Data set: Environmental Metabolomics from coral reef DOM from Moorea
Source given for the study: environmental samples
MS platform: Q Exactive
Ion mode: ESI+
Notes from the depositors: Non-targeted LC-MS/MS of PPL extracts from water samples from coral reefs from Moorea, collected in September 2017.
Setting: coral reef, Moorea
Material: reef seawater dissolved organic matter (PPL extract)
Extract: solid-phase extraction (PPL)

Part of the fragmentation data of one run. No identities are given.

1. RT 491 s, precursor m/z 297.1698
193.1227[100]|261.1490[36]|187.1120[24]|205.1227[23]|243.1383[17]|151.0756[16]|109.0649[16]|233.1177[15]|219.1385[14]|265.1435[12]|279.1596[10]|237.1480[10]|159.1171[9]|223.1327[8]|145.1016[8]|297.1679[7]|159.0807[7]|163.1123[6]|119.0857[6]|247.1332[6]|173.0963[6]|177.0912[6]|85.0649[6]|107.0856[6]|191.1073[5]|133.1012[5]|135.0805[5]|195.1020[5]

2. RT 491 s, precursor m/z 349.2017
349.2006[100]|331.1910[69]|119.0857[49]|107.0857[48]|285.1853[46]|313.1802[45]|93.0702[45]|331.1535[43]|159.1172[42]|157.1020[40]|271.1351[40]|317.1756[40]|211.1130[39]|271.1693[39]|145.1013[38]|171.1169[38]|81.0701[36]|109.0651[36]|133.1011[36]|183.1170[35]|135.0806[35]|229.1237[34]|257.1544[34]|151.0760[33]|289.1444[33]|121.1012[33]|175.1119[33]|95.0857[32]

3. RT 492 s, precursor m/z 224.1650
224.1651[100]|206.1544[77]|164.1073[23]|138.0916[7]|178.1229[5]|152.1073[4]|163.0997[4]|150.0916[3]|110.0604[3]|136.0758[2]|180.1387[2]|178.1588[2]|148.0759[1]|107.0857[1]|124.0761[1]|93.0702[1]|95.0858[1]|162.0916[1]|110.0968[1]

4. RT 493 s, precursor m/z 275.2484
275.2488[100]|145.1018[9]|257.1538[6]|119.0857[6]|215.1068[6]|257.1169[6]|133.1013[5]|171.1173[5]|159.1175[5]|201.1278[5]|105.0702[5]|215.1428[5]|187.1121[5]|95.0858[4]|243.1022[4]|157.1017[4]|173.1320[4]|81.0702[4]|173.0970[4]|107.0855[4]|197.0968[4]|229.1229[4]|93.0701[4]|229.1591[4]|131.0854[3]|121.1015[3]|201.0912[3]|123.0203[3]

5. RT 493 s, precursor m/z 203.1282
83.0858[100]|111.0807[75]|189.1125[67]|139.0756[40]|157.0864[38]|143.1070[15]|93.0701[7]|125.0966[6]|129.0912[5]|121.0652[5]|95.0858[5]|111.0444[5]|171.1020[4]|97.0649[4]|97.1013[3]|79.0548[3]|115.0758[3]|143.0705[3]|161.0811[3]|143.0869[3]|161.0965[2]|129.0551[2]|119.0856[2]|133.1015[2]|105.0703[2]|175.1115[2]|159.1173[2]|77.0059[2]

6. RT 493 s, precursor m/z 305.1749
305.1744[100]|287.1645[44]|119.0856[25]|81.0702[24]|245.1541[24]|157.1015[24]|259.1692[22]|171.1170[22]|185.1324[22]|107.0857[21]|93.0701[21]|227.1434[21]|145.1011[20]|135.0809[19]|133.1016[19]|187.1123[19]|109.1015[18]|159.1171[18]|269.1541[18]|121.1012[18]|131.0858[18]|287.1289[17]|287.2006[16]|147.1168[16]|105.0700[16]|245.1161[16]|199.1125[16]|95.0858[15]

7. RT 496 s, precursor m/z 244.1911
212.1647[100]|149.1327[30]|166.1593[23]|167.1432[14]|83.0857[8]|93.0700[7]|81.0701[7]|159.1170[6]|107.0856[6]|194.1541[6]|184.1698[6]|121.1013[5]|177.1275[4]|111.0805[4]|97.0649[4]|95.0856[4]|109.1013[3]|135.1169[3]|195.1382[2]|213.1488[2]|114.0915[2]|79.0545[2]|97.1013[1]|123.1169[1]|100.0758[1]|199.1694[1]|85.0649[1]|125.1325[1]

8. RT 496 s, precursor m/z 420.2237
403.1973[100]|173.0812[47]|217.1073[41]|155.0705[40]|111.0443[39]|169.0866[18]|129.0548[13]|83.0494[9]|213.1117[8]|101.0599[8]|385.2023[7]|81.0702[6]|95.0857[6]|105.0700[5]|231.1230[5]|123.0805[4]|99.0442[4]|133.1012[4]|119.0858[4]|107.0857[4]|345.1558[4]|93.0701[4]|162.0763[4]|145.1013[3]|187.0973[3]|121.1011[3]|137.0600[3]|357.2072[3]

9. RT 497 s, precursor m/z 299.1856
147.1172[100]|165.1278[58]|81.0702[55]|105.0701[41]|119.0859[38]|107.0858[29]|123.1170[28]|95.0858[27]|133.1015[26]|121.1013[23]|175.1120[23]|91.0545[22]|193.1228[20]|157.1014[19]|93.0700[18]|123.0809[16]|131.0857[16]|109.0651[15]|161.0963[14]|79.0546[14]|249.1494[13]|147.0811[13]|97.0649[13]|109.1014[12]|95.0493[11]|111.0808[11]|197.1544[11]|83.0857[10]

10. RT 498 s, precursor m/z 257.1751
257.1752[100]|95.0857[86]|81.0702[84]|147.1171[33]|85.0651[29]|165.1278[21]|105.0702[16]|119.0858[13]|123.1171[12]|91.0545[10]|183.1384[10]|121.1015[10]|137.1327[8]|79.0545[7]|99.0807[6]|83.0858[6]|165.0914[6]|93.0702[5]|97.0651[5]|107.0857[5]|201.1485[5]|193.0863[5]|123.0807[4]|97.1014[4]|109.1015[3]|137.0965[3]|83.0495[3]|135.1170[2]

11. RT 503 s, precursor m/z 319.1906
319.1909[100]|301.1801[89]|145.1015[45]|163.1122[41]|283.1700[38]|121.1013[27]|231.9956[25]|93.0699[21]|95.0856[21]|133.1016[19]|107.0859[19]|171.1169[19]|241.1596[19]|273.1847[18]|81.0702[17]|181.1225[17]|161.0965[17]|175.1120[17]|159.1172[17]|227.1428[15]|301.1443[15]|301.2162[15]|213.1277[14]|185.1323[14]|157.1013[14]|109.0648[13]|119.0856[13]|199.1118[13]

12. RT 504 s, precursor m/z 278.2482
233.1904[100]|278.2491[52]|163.1120[4]|162.1041[2]|135.0807[2]|231.9958[1]|177.1279[1]

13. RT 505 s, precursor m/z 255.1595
195.1383[100]|109.1014[18]|139.0756[14]|151.1485[13]|149.1328[13]|255.1597[10]|167.1434[9]|137.0964[7]|95.0857[6]|125.0963[5]|135.0805[5]|191.1434[4]|111.0805[4]|107.0857[4]|193.1593[3]|153.0912[3]|237.1483[3]|123.1169[3]|135.1169[3]|175.1485[2]|177.1275[2]|121.1012[2]|83.0858[2]|93.0701[2]|184.2065[2]|214.2169[2]|151.1122[2]|123.0808[2]

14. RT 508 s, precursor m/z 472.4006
472.4006[100]|436.3796[17]|454.3899[16]|418.3687[14]|170.1178[11]|362.3427[9]|152.1074[5]|380.3538[4]|344.3319[4]|109.1015[4]|247.1784[3]|95.0856[3]|248.1819[3]|350.3060[3]|338.2698[3]|356.2806[2]|124.1123[2]|96.0810[2]|107.0857[2]|93.0700[2]|81.0702[2]|166.1596[2]|264.2324[2]|121.1012[2]|105.0701[2]|368.3162[2]|123.1171[2]|135.1172[1]

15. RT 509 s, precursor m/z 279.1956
279.1956[100]|247.1697[39]|149.0965[34]|163.1121[27]|205.1592[23]|219.1749[20]|145.1015[19]|191.1070[14]|159.1172[13]|107.0858[11]|187.1484[10]|201.1641[10]|223.1334[10]|135.0807[10]|229.1591[9]|121.1014[9]|261.1853[8]|95.0858[7]|135.1171[7]|131.0857[7]|203.1434[7]|93.0701[7]|193.1226[7]|119.0857[7]|121.0650[7]|179.1070[6]|123.0806[6]|187.1121[6]

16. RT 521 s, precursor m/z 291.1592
259.1331[100]|231.1384[70]|291.1582[32]|241.1227[31]|189.0913[28]|217.1229[27]|203.1069[22]|213.1276[19]|165.0913[18]|215.1074[13]|189.1275[11]|151.0756[10]|199.1119[10]|175.1119[9]|273.1491[9]|185.1326[9]|93.0700[9]|273.1848[8]|171.1169[8]|226.0990[8]|157.1015[7]|203.1436[7]|177.0910[7]|149.0964[7]|145.1017[7]|119.0857[7]|245.1543[7]|187.1119[6]

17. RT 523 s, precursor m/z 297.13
173.0600[100]|237.1124[93]|205.0863[70]|221.1176[53]|189.0912[37]|188.0834[28]|161.0964[20]|265.1071[18]|209.0811[15]|177.0911[13]|145.0650[13]|206.0941[12]|177.0549[12]|159.0807[7]|187.0755[6]|121.0649[6]|197.0809[5]|157.0497[4]|149.0963[4]|117.0700[4]|233.0810[4]|191.0704[4]|174.0677[4]|190.0627[3]|115.0391[3]|219.1022[2]|222.0891[2]|131.0857[2]

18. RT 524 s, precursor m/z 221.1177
221.1177[100]|189.0913[28]|188.0835[17]|161.0964[16]|206.0943[8]|119.0857[5]|161.1328[4]|133.1012[4]|93.0702[4]|105.0700[4]|147.1169[3]|123.0807[3]|107.0858[3]|203.1433[3]|203.1068[3]|175.1483[3]|175.1119[3]|147.0808[2]|135.1170[2]|185.1328[2]|95.0856[2]|91.0544[2]|174.0676[2]|85.0649[2]|145.1016[2]|121.1012[2]|143.0855[2]|177.0916[2]

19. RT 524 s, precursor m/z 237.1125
173.0601[100]|205.0864[38]|105.0337[30]|163.0758[19]|145.0651[19]|177.0915[17]|237.1119[16]|177.1277[13]|205.1224[11]|149.0965[11]|219.1384[11]|159.1169[11]|93.0701[9]|117.0701[9]|131.0857[9]|119.0857[9]|159.0808[9]|121.0650[8]|107.0858[8]|191.0891[8]|121.1014[8]|163.1120[8]|177.0741[7]|135.0808[7]|145.1019[7]|133.1015[6]|105.0703[6]|95.0857[5]

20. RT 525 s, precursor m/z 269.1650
105.0700[100]|122.0965[35]|269.1649[24]

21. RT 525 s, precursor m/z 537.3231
269.1650[100]|105.0700[96]|122.0966[53]|79.0546[1]

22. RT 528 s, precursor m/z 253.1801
85.0650[100]|113.0598[56]|221.1538[45]|93.0700[42]|203.1434[35]|107.0857[32]|105.0701[31]|177.1277[28]|119.0857[27]|159.1171[27]|133.1014[26]|185.1328[26]|175.1484[23]|235.1695[22]|217.1593[21]|95.0857[21]|121.1014[21]|147.1171[21]|161.1327[17]|81.0701[17]|109.0650[15]|111.0805[15]|145.1014[14]|83.0858[14]|143.0858[13]|175.1123[13]|109.1014[12]|179.1068[12]

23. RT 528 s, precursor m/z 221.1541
93.0700[100]|85.0650[45]|221.1539[42]|203.1434[33]|185.1328[28]|105.0701[19]|161.1329[19]|95.0857[18]|107.0857[18]|159.1172[16]|113.0599[15]|119.0857[14]|143.0858[13]|147.1171[12]|175.1484[11]|91.0544[11]|133.1013[11]|81.0701[11]|157.1014[9]|161.0964[9]|177.1277[9]|111.0806[9]|145.1014[8]|129.0700[7]|147.0806[7]|121.1013[6]|175.1122[6]|123.0807[5]

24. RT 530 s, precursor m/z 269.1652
105.0701[100]|122.0966[35]|269.1649[26]|251.1642[2]|97.0649[2]|121.1012[1]|79.0546[1]|81.0701[1]|107.0856[1]|95.0860[1]|93.0701[1]|195.1017[1]|159.1171[1]

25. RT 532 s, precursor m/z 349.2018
349.2008[100]|257.1539[97]|331.1906[87]|285.1853[52]|219.1021[51]|313.1802[45]|229.1230[44]|203.1072[43]|107.0856[38]|119.0856[37]|211.1487[36]|275.1639[36]|193.0863[36]|183.1170[35]|197.1328[35]|221.1170[33]|271.1696[32]|187.1122[32]|145.1014[31]|133.1011[31]|173.0967[31]|121.1012[30]|163.1120[30]|95.0857[30]|171.1171[29]|123.0804[27]|247.0969[27]|93.0700[26]

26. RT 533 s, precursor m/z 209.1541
107.0857[100]|95.0857[86]|133.1014[77]|173.1328[50]|81.0702[37]|105.0701[37]|151.1120[31]|131.0857[29]|191.1434[27]|209.1537[26]|97.0650[23]|85.0650[21]|93.0701[20]|121.1013[18]|149.1328[17]|163.1485[16]|135.0806[15]|147.1171[12]|145.1015[11]|135.1169[9]|79.0546[9]|109.0650[9]|109.1014[9]|149.0962[8]|123.0806[8]|99.0806[8]|119.0857[8]|153.0913[8]

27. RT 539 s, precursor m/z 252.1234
252.1234[100]|224.0922[85]|196.0607[83]|178.0499[3]|95.0856[2]|109.1014[2]|81.0701[2]|83.0856[1]|217.1596[1]|150.0551[1]

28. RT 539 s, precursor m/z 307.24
289.2277[100]|261.2327[22]|289.1786[5]|107.0858[4]|159.1172[4]|229.1232[4]|119.0856[4]|247.1326[4]|109.1014[4]|187.1121[4]|135.0807[3]|109.0650[3]|173.0965[3]|95.0857[3]|121.1016[3]|93.0701[3]|133.1016[3]|145.1018[3]|105.0700[3]|275.1284[3]|271.1701[3]|173.1331[3]|261.1902[3]|247.1707[3]|215.1077[3]|201.1286[2]|243.1736[2]|147.1172[2]

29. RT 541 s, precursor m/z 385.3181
385.3199[100]|95.0857[29]|158.0930[19]|175.1199[13]|107.0858[11]|368.2905[11]|125.0964[11]|81.0700[10]|123.0808[9]|189.1129[8]|227.1290[8]|105.0702[8]|97.1015[8]|326.2705[7]|109.1016[7]|133.1015[7]|121.1016[6]|145.1017[6]|93.0700[6]|149.0965[6]|109.0651[6]|112.0872[6]|140.1073[6]|121.0652[6]|85.0650[5]|135.0809[5]|119.0859[5]|123.1172[5]

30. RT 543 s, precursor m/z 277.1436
231.1384[100]|259.1331[74]|171.1382[45]|241.1226[38]|165.0913[30]|189.0913[28]|215.1071[28]|217.1227[25]|277.1436[25]|203.1069[21]|213.1277[15]|189.1274[13]|151.0756[11]|93.0701[11]|226.0993[11]|139.0755[11]|131.0857[8]|105.0701[8]|185.1327[8]|149.0965[8]|203.1432[7]|199.1120[7]|177.0914[7]|107.0857[7]|175.0757[7]|216.1149[6]|175.1119[6]|187.1119[6]

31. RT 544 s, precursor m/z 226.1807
226.1805[100]|180.1749[84]|163.1484[40]|81.0701[30]|83.0857[27]|95.0856[27]|107.0856[23]|121.1013[20]|97.1013[19]|181.1588[13]|93.0700[13]|198.1854[11]|208.1699[11]|173.1327[11]|124.1122[9]|111.0805[8]|97.0649[8]|79.0545[7]|100.0758[7]|138.1279[6]|135.1169[6]|110.0965[6]|114.0915[6]|131.0857[6]|109.1013[6]|125.0962[4]|190.1592[4]|86.0602[4]

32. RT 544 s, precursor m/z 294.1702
259.1332[100]|231.1385[99]|277.1437[98]|241.1227[35]|165.0913[21]|215.1072[19]|217.1228[16]|189.0913[16]|203.1070[13]|213.1278[10]|139.0756[7]|189.1275[7]|151.0755[6]|226.0993[6]|249.1122[5]|203.1434[5]|171.1384[4]|93.0701[4]|177.0914[4]|199.1120[4]|185.1328[4]|244.1106[3]|175.1121[3]|187.1123[3]|223.1126[3]|175.0756[3]|217.0897[3]|216.1149[2]

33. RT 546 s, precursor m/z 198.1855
198.1856[100]|163.1485[95]|83.0857[66]|181.1589[50]|97.1013[45]|81.0702[29]|107.0856[29]|121.1017[26]|100.0758[23]|97.0650[22]|114.0917[22]|95.0859[20]|93.0701[17]|111.0809[16]|135.1171[15]|86.0603[12]|109.1014[12]|125.0964[12]|128.1073[10]|82.0735[10]|142.1232[6]|123.1172[5]|156.1753[5]|148.1207[5]|85.0651[4]|180.1754[4]|108.0892[4]|166.1320[4]

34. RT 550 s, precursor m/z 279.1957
247.1696[100]|201.1640[26]|145.1014[24]|159.1171[22]|205.1590[16]|191.1069[14]|279.1951[13]|205.1228[9]|219.1747[7]|131.0857[4]|119.0857[4]|163.1120[4]|173.1327[3]|107.0857[3]|133.1014[2]|105.0700[2]|147.1171[2]|117.0700[2]|95.0857[2]|177.0913[2]|121.1014[2]|93.0700[2]|173.0963[2]|135.0805[2]|81.0701[2]|149.0962[2]|187.1120[1]|229.1588[1]

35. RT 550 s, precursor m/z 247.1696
247.1696[100]|145.1014[62]|159.1172[53]|201.1640[47]|219.1748[26]|191.1069[25]|131.0859[17]|187.1121[16]|205.1227[16]|119.0858[13]|163.1120[11]|229.1224[10]|173.1329[9]|229.1586[9]|105.0700[8]|149.0602[8]|173.0964[8]|107.0857[8]|93.0701[7]|159.0811[7]|187.1482[7]|133.1016[7]|117.0701[6]|147.1169[6]|91.0544[6]|169.1013[6]|121.1014[6]|135.0807[5]

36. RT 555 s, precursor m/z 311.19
209.1176[100]|237.1125[80]|255.1230[15]|153.0548[9]|293.1744[8]|191.1068[7]|111.0444[5]|181.0496[5]|181.1227[4]|219.1016[3]|163.1124[3]|95.0857[3]|109.1015[3]|121.1014[2]|93.0700[2]|145.1016[2]|125.0599[2]|159.1174[2]|279.1559[2]|107.0857[2]|109.0650[2]|279.1253[2]|219.1372[2]|83.0492[2]|149.0962[2]|131.0858[2]|123.0804[2]|261.1484[2]

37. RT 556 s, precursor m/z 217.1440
125.0962[100]|97.1013[72]|203.1280[51]|107.0857[28]|135.0806[23]|83.0857[19]|153.0912[19]|157.1226[9]|93.0700[7]|79.0545[7]|217.1420[7]|81.0701[6]|171.1018[4]|111.0806[3]|185.1174[3]|109.1013[2]|143.1068[2]|117.0699[2]|83.0494[2]|157.1030[1]|91.0543[1]|91.0213[1]|77.0059[1]|95.0854[1]

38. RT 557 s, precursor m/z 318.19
113.0599[100]|219.1749[14]|100.1123[5]|183.1748[4]

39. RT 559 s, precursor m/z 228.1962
95.0856[100]|109.1013[65]|175.1483[64]|81.0701[42]|83.0857[35]|97.1013[27]|193.1589[25]|133.1012[23]|119.0856[19]|93.0700[12]|147.1169[12]|151.1483[11]|111.0805[10]|228.1961[9]|137.0962[9]|123.1169[8]|97.0649[8]|107.0856[8]|149.1327[8]|211.1695[7]|105.0700[7]|135.1169[6]|91.0543[6]|121.1012[6]|79.0545[6]|85.0649[5]|123.0805[5]|111.1169[4]

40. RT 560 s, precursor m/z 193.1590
193.1590[100]|175.1485[99]|95.0857[47]|133.1014[39]|119.0857[37]|81.0702[31]|109.1014[26]|93.0701[24]|149.1328[21]|107.0857[20]|147.1171[20]|105.0701[18]|135.1170[15]|91.0544[15]|121.1014[12]|79.0545[10]|111.0806[8]|97.0650[8]|137.0964[6]|85.0650[5]|83.0858[5]|123.0806[5]|99.0806[4]|83.0494[4]|109.0650[3]|120.0527[3]|123.1171[2]|119.0495[2]

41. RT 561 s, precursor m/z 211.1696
95.0857[100]|175.1485[66]|109.1014[56]|81.0702[50]|83.0858[35]|133.1013[35]|119.0857[30]|97.1013[26]|193.1590[26]|93.0701[24]|211.1697[19]|147.1170[15]|97.0650[15]|105.0701[15]|107.0857[14]|151.1483[14]|91.0544[14]|149.1328[12]|137.0963[10]|111.0807[9]|79.0545[9]|135.1170[9]|121.1014[9]|123.0805[7]|85.0650[7]|123.1169[4]|111.1169[4]|151.1123[4]

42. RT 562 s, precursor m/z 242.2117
242.2123[100]|210.1857[28]|95.0857[25]|109.1013[19]|81.0701[16]|175.1485[14]|83.0858[10]|225.1855[10]|133.1014[9]|93.0701[9]|192.1847[7]|119.0858[6]|107.0857[5]|147.1171[5]|97.1015[5]|121.1012[4]|210.1578[4]|193.1595[4]|97.0648[4]|105.0701[4]|110.1048[4]|149.1328[3]|91.0544[3]|136.1206[3]|135.1171[3]|111.0807[3]|96.0890[3]|79.0545[3]

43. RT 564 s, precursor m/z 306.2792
306.2797[100]|85.1014[18]|180.1385[13]|261.2215[7]|135.0806[6]|127.1483[2]|163.1120[2]|115.0391[2]|177.1278[2]|149.0964[1]|265.1619[1]|247.2066[1]|157.1225[1]|125.0964[1]|289.1796[1]|100.0758[1]|271.1689[1]|95.0855[1]|97.1014[1]

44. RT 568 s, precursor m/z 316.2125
144.0658[100]|176.0921[95]|116.0708[81]|158.0815[62]|98.0602[51]|84.0446[35]|162.0764[15]|123.1170[12]|284.1859[12]|130.0501[12]|256.1912[10]|159.0655[8]|81.0701[6]|267.1593[6]|298.2528[4]|141.1276[4]|113.1327[4]|235.1333[4]|95.0858[3]|145.0496[3]|207.1378[3]|189.1279[3]|249.1479[3]|217.1225[2]|133.1014[2]|242.1538[2]|147.1172[2]|299.1855[2]

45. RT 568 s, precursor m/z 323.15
231.1020[100]|291.1230[97]|217.0864[69]|259.0969[54]|263.1281[42]|199.0757[42]|197.0811[25]|227.0710[25]|211.0605[24]|235.0968[24]|249.1125[22]|273.1123[19]|245.1178[17]|203.1068[17]|189.0911[16]|221.0815[15]|241.0863[14]|171.0806[14]|195.1019[14]|213.0914[11]|323.1528[11]|247.0971[10]|305.1382[10]|189.0554[9]|181.0861[9]|216.0784[8]|175.0755[7]|203.0704[7]

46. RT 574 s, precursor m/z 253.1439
179.1070[100]|165.0550[53]|137.0600[32]|221.1178[30]|195.1383[12]|123.0442[10]|193.1227[9]|109.1014[7]|203.1798[6]|95.0857[6]|197.0811[6]|133.1014[5]|95.0493[4]|107.0857[4]|149.1326[4]|81.0702[4]|139.0755[4]|121.1014[4]|119.0857[3]|175.1123[3]|137.0963[3]|147.1172[3]|161.0964[3]|93.0701[3]|151.1484[3]|161.1329[2]|177.1279[2]|135.1169[2]

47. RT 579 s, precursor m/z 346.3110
346.3104[100]|233.1904[46]|114.1279[35]|135.0806[4]|135.1170[4]|234.1856[3]|100.1123[2]|163.1122[2]|83.0858[2]|247.2058[2]|95.0856[2]|191.1798[2]|177.1279[2]|109.1014[1]|107.0857[1]|91.0543[1]|121.1014[1]|328.2997[1]|162.1044[1]|153.1277[1]|113.1326[1]|114.0919[1]|149.1325[1]|93.0701[1]|112.1123[1]|199.1329[1]|167.1069[1]|81.0701[1]

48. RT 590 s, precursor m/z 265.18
175.1121[100]|201.1277[98]|233.1540[88]|265.1815[71]|173.1327[32]|105.0700[32]|145.0650[31]|157.1015[29]|159.1170[27]|119.0857[27]|133.1013[26]|183.1171[23]|145.1015[23]|131.0858[23]|147.1170[20]|189.1278[18]|81.0702[15]|207.1385[14]|107.0857[14]|139.0755[13]|125.0963[13]|93.0700[13]|95.0857[13]|205.1230[12]|163.0582[12]|141.0700[12]|159.0806[12]|173.0967[12]

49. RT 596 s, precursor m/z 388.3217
388.3214[100]|275.2008[29]|306.2427[12]|149.0600[9]|370.3489[4]|191.1067[3]|83.0858[2]|81.0701[2]|93.0700[2]|95.0855[1]|85.1016[1]|356.2955[1]|121.1014[1]|109.1015[1]|114.1279[1]|139.1124[1]|119.0858[1]|107.0858[1]|83.0495[1]|109.0654[1]|149.0967[1]|177.0919[1]|167.1075[1]|135.0809[1]|131.0862[1]|133.1017[1]|205.1236[1]|95.0493[1]

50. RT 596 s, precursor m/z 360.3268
360.3265[100]|114.1280[63]|247.2061[41]|163.1120[19]|114.0916[6]|342.3157[5]|191.1435[5]|177.1276[5]|135.0806[4]|149.0964[4]|85.1015[3]|83.0860[3]|261.2216[2]|95.0858[2]|121.1013[2]|81.0700[2]|109.1013[2]|121.0648[1]|100.1121[1]|112.1122[1]|93.0701[1]|119.0859[1]|205.1593[1]|133.1015[1]|107.0858[1]|145.1015[1]|234.1856[1]|88.0759[1]

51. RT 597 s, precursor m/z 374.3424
374.3418[100]|114.1279[11]|85.1014[11]|135.0805[3]|166.1229[2]|126.1279[2]|261.2214[2]|292.2634[2]|248.2010[2]|127.1483[1]|83.0857[1]|177.1277[1]|356.3319[1]
